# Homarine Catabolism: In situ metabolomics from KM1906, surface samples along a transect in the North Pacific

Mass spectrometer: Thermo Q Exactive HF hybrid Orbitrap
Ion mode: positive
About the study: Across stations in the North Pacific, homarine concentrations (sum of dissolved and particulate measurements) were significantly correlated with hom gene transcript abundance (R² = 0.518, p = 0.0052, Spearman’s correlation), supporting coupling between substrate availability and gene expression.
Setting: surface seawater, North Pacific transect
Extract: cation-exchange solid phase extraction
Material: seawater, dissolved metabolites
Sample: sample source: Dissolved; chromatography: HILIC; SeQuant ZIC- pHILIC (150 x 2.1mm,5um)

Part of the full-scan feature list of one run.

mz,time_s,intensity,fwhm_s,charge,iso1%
574.853,655,2.5e4,32,-,-
212.040,655,2.3e4,16,-,-
216.096,656,3.2e4,7,-,-
224.113,656,2.2e4,19,-,-
218.045,657,4.3e4,14,-,-
197.096,657,1.8e4,15,-,-
340.348,657,1.8e4,77,-,-
204.123,657,1.5e4,20,-,-
245.113,658,7.2e4,15,-,-
130.134,658,1.7e4,25,-,-
321.913,658,1.6e4,9,-,-
113.060,658,1.6e4,8,-,-
436.342,658,1.6e4,9,-,-
186.196,658,1.5e4,5,-,-
460.854,661,1.8e4,30,-,-
209.048,662,4.5e4,18,-,-
185.154,662,1.8e4,23,-,-
107.061,663,3.8e4,12,-,-
77.039,663,3.3e4,20,-,-
148.112,663,2.5e4,40,-,-
86.097,663,2.4e4,34,-,-
274.894,663,1.8e4,22,-,-
124.051,663,1.7e4,23,-,-
169.086,663,1.5e4,14,-,-
96.045,664,7.4e4,24,-,-
85.051,664,6.3e4,10,-,-
96.056,664,5.8e4,16,-,-
120.056,664,5.1e4,13,-,-
137.057,664,4.3e4,10,-,-
84.056,664,3.5e4,19,-,-
69.045,664,3.3e4,21,-,-
113.071,664,2.7e4,17,-,-
144.081,664,2.7e4,24,-,-
121.051,664,2.1e4,7,-,-
111.056,665,5.5e4,23,-,-
181.011,665,5.1e4,10,-,-
398.913,665,2.1e4,91,-,-
109.076,665,2.1e4,59,-,-
153.077,665,2.0e4,45,-,-
322.867,665,1.9e4,37,-,-
158.096,665,1.9e4,7,-,-
480.862,665,1.8e4,34,-,-
240.086,665,1.8e4,17,-,-
375.887,665,1.6e4,27,-,-
126.076,665,1.5e4,5,-,-
115.050,665,1.5e4,13,-,-
97.040,666,6.8e4,26,-,-
151.061,666,3.0e4,18,-,-
136.076,666,2.0e4,75,-,-
106.065,666,2.0e4,29,-,-
84.081,666,1.7e4,19,-,-
124.042,666,1.7e4,13,-,-
246.099,666,1.6e4,103,-,-
280.900,667,3.6e4,78,-,-
123.055,667,3.1e4,17,-,-
536.781,667,2.1e4,16,-,-
70.041,667,2.1e4,7,-,-
186.185,667,1.9e4,31,-,-
112.095,667,1.7e4,69,-,-
159.065,667,1.5e4,11,-,-
101.108,668,4.1e4,84,-,-
277.098,668,2.8e4,75,-,-
183.160,668,2.7e4,78,-,-
272.143,668,2.4e4,68,-,-
73.040,668,2.2e4,33,-,-
135.067,668,2.1e4,23,-,-
390.964,668,2.1e4,32,-,-
157.028,668,2.1e4,21,-,-
105.070,668,1.8e4,9,-,-
252.045,668,1.7e4,15,-,-
402.884,669,2.9e4,41,-,-
73.065,669,1.8e4,142,-,-
360.323,669,1.7e4,31,-,-
140.143,670,1.6e4,34,-,-
182.027,670,1.5e4,12,-,-
129.066,671,3.0e4,17,-,-
314.147,671,1.8e4,61,-,-
138.091,671,1.6e4,30,-,-
476.814,671,1.5e4,34,-,-
210.998,672,4.2e4,17,-,-
381.297,672,1.8e4,11,-,-
357.098,672,1.8e4,46,-,-
114.066,672,1.7e4,76,-,-
185.117,672,1.6e4,47,-,-
369.135,672,1.5e4,28,-,-
416.847,672,5.6e4,171,-,-
335.978,672,5.1e4,123,-,-
115.087,672,1.8e4,174,-,-
354.939,672,1.7e4,22,-,-
186.196,672,1.6e4,11,-,-
193.134,672,1.5e4,7,-,-
353.936,672,1.5e4,9,-,-
130.050,673,5.4e4,20,-,-
220.925,673,2.0e4,71,-,-
304.899,673,1.8e4,41,-,-
116.082,673,1.7e4,5,-,-
212.164,673,1.6e4,26,-,-
294.877,673,1.6e4,51,-,-
282.118,673,1.5e4,10,-,-
147.076,674,6.7e4,22,-,-
206.102,674,4.6e4,23,-,-
396.395,674,2.1e4,140,-,-
84.045,674,2.0e4,35,-,-
99.067,674,1.7e4,46,-,-
238.986,675,2.4e4,50,-,-
155.118,675,1.7e4,74,-,-
93.070,675,1.5e4,9,-,-
60.058,676,6.3e4,137,-,-
142.996,676,1.9e4,31,-,-
356.279,676,1.8e4,75,-,-
319.929,676,1.5e4,7,-,-
130.123,677,1.8e4,19,-,-
158.096,677,1.6e4,8,-,-
133.061,678,3.5e4,25,-,-
416.373,678,1.7e4,15,-,-
139.027,679,5.2e4,73,-,-
316.188,679,4.3e4,172,-,-
246.108,679,1.8e4,22,-,-
106.053,679,1.7e4,12,-,-
155.043,680,3.1e4,18,-,-
178.123,680,2.2e4,51,-,-
110.060,681,1.9e4,103,-,-
204.087,681,1.9e4,19,-,-
117.102,681,1.7e4,183,-,-
333.129,681,1.6e4,14,-,-
612.984,681,1.6e4,6,-,-
164.981,681,1.5e4,32,-,-
648.962,682,2.6e4,17,-,-
749.067,682,2.2e4,10,-,-
358.201,682,2.2e4,45,-,-
124.041,682,1.6e4,14,-,-
129.091,682,1.6e4,25,-,-
787.052,682,1.6e4,11,-,-
530.992,683,5.7e4,16,-,-
430.996,683,2.5e4,19,-,-
391.011,683,2.0e4,16,-,-
564.143,683,2.0e4,12,-,-
249.185,683,1.7e4,59,-,-
436.342,683,1.7e4,33,-,-
136.062,683,1.5e4,10,-,-
727.086,684,4.1e4,12,-,-
570.985,684,2.7e4,16,-,-
765.070,684,2.3e4,15,-,-
452.018,684,2.1e4,10,-,-
578.970,684,2.0e4,17,-,-
343.154,684,1.9e4,12,-,-
145.097,684,1.8e4,12,-,-
139.075,684,1.7e4,30,-,-
63.064,685,2.9e4,180,-,-
166.050,685,1.8e4,44,-,-
241.003,685,1.6e4,10,-,-
127.112,685,1.5e4,55,-,-
211.096,686,2.2e4,19,-,-
147.080,686,1.7e4,56,-,-
419.001,686,5.3e4,18,-,-
374.040,686,3.0e4,18,-,-
416.051,686,2.1e4,17,-,-
712.943,686,2.0e4,14,-,-
158.081,686,1.7e4,6,-,-
256.165,686,1.7e4,31,-,-
146.092,687,7.0e4,17,-,-
274.932,687,3.5e4,13,-,-
634.966,687,3.0e4,16,1,47
556.988,687,2.8e4,18,-,-
161.009,687,2.6e4,35,-,-
98.060,687,2.4e4,31,-,-
129.077,687,2.2e4,200,-,-
496.978,687,2.0e4,15,-,-
202.180,687,1.9e4,58,-,-
209.153,687,1.8e4,13,-,-
705.104,688,3.6e4,12,-,-
656.948,689,2.2e4,19,-,-
189.087,689,2.0e4,21,-,-
188.128,689,1.9e4,13,-,-
89.060,689,1.8e4,7,-,-
203.102,689,1.7e4,15,-,-
160.181,689,1.7e4,10,-,-
284.294,690,1.6e4,38,-,-
103.051,691,4.1e4,14,-,-
121.101,692,1.6e4,32,-,-
360.324,692,1.6e4,33,-,-
309.108,693,1.9e4,15,-,-
418.844,693,1.7e4,9,-,-
242.222,693,1.7e4,16,-,-
117.066,694,3.3e4,22,-,-
294.877,694,2.1e4,66,-,-
72.045,695,1.9e4,100,-,-
477.868,696,2.2e4,56,-,-
159.065,696,1.5e4,9,-,-
294.972,697,4.8e4,74,-,-
378.905,697,2.1e4,22,-,-
130.134,697,1.6e4,17,-,-
219.936,697,1.6e4,10,-,-
480.862,697,1.5e4,8,-,-
160.060,699,2.4e4,12,-,-
536.781,699,2.0e4,23,-,-
381.880,699,1.6e4,24,-,-
124.041,700,2.1e4,30,-,-
88.040,700,2.1e4,27,-,-
184.027,700,1.8e4,11,-,-
557.841,701,2.0e4,20,-,-
186.062,701,1.9e4,13,-,-
109.076,701,1.7e4,31,-,-
460.854,702,1.7e4,51,-,-
417.847,702,1.6e4,7,-,-
158.117,703,1.8e4,42,-,-
209.153,703,1.7e4,24,-,-
60.058,704,5.0e4,6,-,-
313.983,704,1.5e4,28,-,-
99.056,705,8.1e4,261,-,-
120.003,705,2.7e4,20,-,-
107.061,705,1.6e4,26,-,-
413.872,705,1.5e4,10,-,-
478.865,706,7.4e4,56,-,-
553.870,706,1.8e4,34,-,-
217.004,706,1.7e4,10,-,-
252.045,706,1.6e4,37,-,-
498.796,706,1.6e4,27,-,-
547.915,706,1.5e4,31,-,-
73.040,707,1.6e4,11,-,-
314.147,707,1.5e4,52,-,-
352.909,708,5.0e4,67,-,-
356.279,708,1.8e4,8,-,-
202.144,708,1.5e4,16,-,-
354.906,709,1.6e4,9,-,-
188.128,709,1.6e4,22,-,-
552.871,710,4.0e4,69,-,-
162.984,710,2.3e4,98,-,-
354.939,710,2.0e4,23,-,-
234.133,710,1.8e4,58,-,-
149.117,710,1.6e4,36,-,-
100.040,710,1.6e4,35,-,-
470.938,710,1.5e4,16,-,-
574.853,711,2.1e4,32,-,-
186.952,711,1.9e4,17,-,-
368.097,711,1.8e4,16,-,-
476.814,711,1.7e4,12,-,-
208.934,712,1.6e4,37,-,-
438.829,713,3.9e4,46,-,-
84.045,713,2.6e4,17,-,-
382.877,714,5.0e4,126,-,-
201.033,714,3.0e4,15,-,-
300.977,714,2.6e4,53,-,-
278.995,714,2.6e4,51,-,-
329.280,714,2.1e4,32,-,-
192.024,714,1.7e4,17,-,-
102.055,714,1.5e4,23,-,-
279.903,715,3.5e4,98,-,-
353.906,715,3.2e4,51,-,-
417.846,715,1.8e4,29,-,-
130.123,715,1.5e4,9,-,-
130.050,716,2.9e4,17,-,-
630.848,716,1.9e4,36,-,-
319.929,716,1.7e4,24,-,-
239.970,716,1.5e4,30,-,-
357.880,717,3.4e4,57,-,-
360.150,717,2.7e4,58,-,-
176.092,717,1.6e4,25,-,-
393.958,717,1.5e4,9,-,-
142.948,717,1.5e4,30,-,-
60.058,718,5.9e4,11,-,-
285.119,718,2.2e4,11,-,-
353.936,718,1.7e4,30,-,-
186.185,718,1.6e4,63,-,-
198.085,719,5.4e4,16,-,-
476.891,719,2.0e4,65,-,-
151.096,719,1.7e4,32,-,-
299.943,719,1.6e4,23,-,-
227.254,719,1.5e4,30,-,-
67.042,720,2.1e4,48,-,-
183.975,720,1.7e4,30,-,-
322.867,722,2.2e4,30,-,-
338.870,723,5.2e4,92,1,21
176.103,724,8.2e4,18,-,-
159.076,724,5.8e4,14,-,-
321.165,724,1.6e4,13,-,-
169.086,724,1.5e4,26,-,-
381.297,725,1.7e4,48,-,-
162.076,725,1.7e4,8,-,-
470.938,725,1.7e4,23,-,-
220.925,726,2.4e4,57,-,-
139.988,726,1.6e4,46,-,-
159.065,726,1.6e4,27,-,-
134.045,727,6.5e4,17,-,-
399.891,727,5.2e4,54,-,-
315.920,727,2.8e4,50,-,-
199.991,727,2.1e4,16,-,-
219.097,727,1.9e4,17,-,-
241.003,727,1.5e4,20,-,-
162.929,728,4.8e4,43,-,-
479.864,728,2.9e4,19,-,-
304.899,728,2.4e4,44,-,-
452.881,728,1.8e4,56,-,-
136.062,728,1.6e4,38,-,-
204.930,728,1.6e4,23,-,-
289.139,728,1.6e4,13,-,-
168.946,729,6.4e4,51,-,-
121.101,729,1.6e4,8,-,-
140.959,730,6.8e4,149,-,-
378.862,730,5.0e4,53,-,-
358.877,730,2.4e4,46,-,-
240.918,731,6.0e4,52,-,-
234.918,731,5.6e4,38,-,-
401.887,731,4.7e4,58,-,-
178.009,731,3.9e4,14,-,-
473.897,731,2.7e4,58,-,-
422.869,731,2.4e4,33,-,-
375.887,731,2.2e4,48,-,-
360.852,731,2.0e4,136,-,-
301.884,731,1.9e4,17,-,-
318.895,731,1.7e4,11,-,-
482.836,731,1.6e4,17,-,-
275.928,732,3.7e4,53,-,-
136.950,732,1.9e4,39,-,-
383.876,732,1.8e4,12,-,-
274.910,732,1.7e4,18,-,-
374.853,732,1.7e4,42,-,-
124.041,733,1.5e4,14,-,-
316.954,734,2.0e4,85,-,-
106.972,734,1.6e4,29,-,-
202.922,734,4.7e4,37,-,-
122.006,734,2.8e4,48,-,-
144.927,735,6.6e4,57,-,-
180.044,735,6.2e4,212,-,-
274.894,735,2.5e4,41,-,-
166.064,735,2.1e4,56,-,-
354.060,735,1.7e4,6,-,-
322.910,736,5.2e4,52,-,-
315.301,736,2.0e4,71,-,-
142.948,736,1.7e4,11,-,-
120.972,736,1.5e4,22,-,-
360.323,736,1.5e4,25,-,-
186.944,736,1.5e4,9,-,-
206.102,737,2.3e4,24,-,-
356.279,738,2.2e4,67,-,-
124.041,738,1.7e4,11,-,-
139.075,738,1.5e4,11,-,-
202.180,739,2.0e4,8,-,-
185.117,739,1.6e4,35,-,-
97.076,741,5.3e4,612,-,-
136.076,742,1.7e4,32,-,-
60.058,743,5.3e4,25,-,-
243.059,743,3.9e4,13,-,-
107.061,743,1.9e4,11,-,-
238.107,743,1.7e4,13,-,-
547.915,743,1.7e4,26,-,-
140.107,743,1.5e4,5,-,-
211.042,744,6.2e4,18,-,-
354.099,744,3.8e4,67,-,-
629.092,744,2.0e4,21,-,-
627.145,744,1.5e4,12,-,-
434.137,745,4.8e4,20,-,-
77.039,745,3.1e4,19,-,-
226.047,745,2.0e4,16,-,-
186.149,745,1.6e4,12,-,-
228.997,746,4.4e4,19,-,-
333.038,746,3.3e4,13,-,-
89.042,746,2.4e4,13,-,-
224.014,746,2.2e4,18,-,-
208.049,746,1.9e4,13,-,-
256.165,746,1.7e4,45,-,-
70.041,746,1.7e4,7,-,-
127.112,746,1.6e4,19,-,-
204.053,746,1.5e4,14,-,-
360.180,746,1.5e4,36,-,-
588.233,747,5.6e4,12,-,-
400.221,747,4.9e4,16,-,-
260.055,747,3.5e4,12,-,-
202.032,747,2.3e4,16,-,-
725.343,747,1.7e4,8,-,-
185.154,747,1.6e4,12,-,-
374.194,748,5.7e4,13,-,-
375.139,748,4.7e4,15,-,-
268.249,748,3.5e4,103,-,-
433.103,748,2.6e4,25,-,-
481.120,748,2.4e4,13,-,-
370.184,748,2.1e4,15,-,-
537.145,748,2.0e4,8,-,-
129.091,748,2.0e4,41,-,-
755.043,748,2.0e4,17,-,-
75.094,748,1.9e4,247,-,-
476.164,748,1.7e4,9,-,-
329.280,748,1.6e4,46,-,-
162.998,748,1.6e4,13,-,-
726.347,749,4.7e4,11,-,-
311.056,749,4.4e4,12,-,-
77.039,749,3.3e4,27,-,-
455.123,749,2.8e4,17,-,-
649.108,749,2.8e4,20,-,-
520.176,749,2.5e4,11,-,-
176.066,749,2.1e4,9,-,-
477.104,749,2.1e4,20,-,-
495.116,749,2.0e4,21,-,-
212.164,749,1.7e4,30,-,-
543.161,749,5.5e4,14,-,-
515.163,749,3.5e4,12,-,-
161.128,749,2.0e4,44,-,-
227.256,749,1.9e4,24,-,-
383.010,749,1.9e4,7,-,-
168.026,749,1.8e4,13,-,-
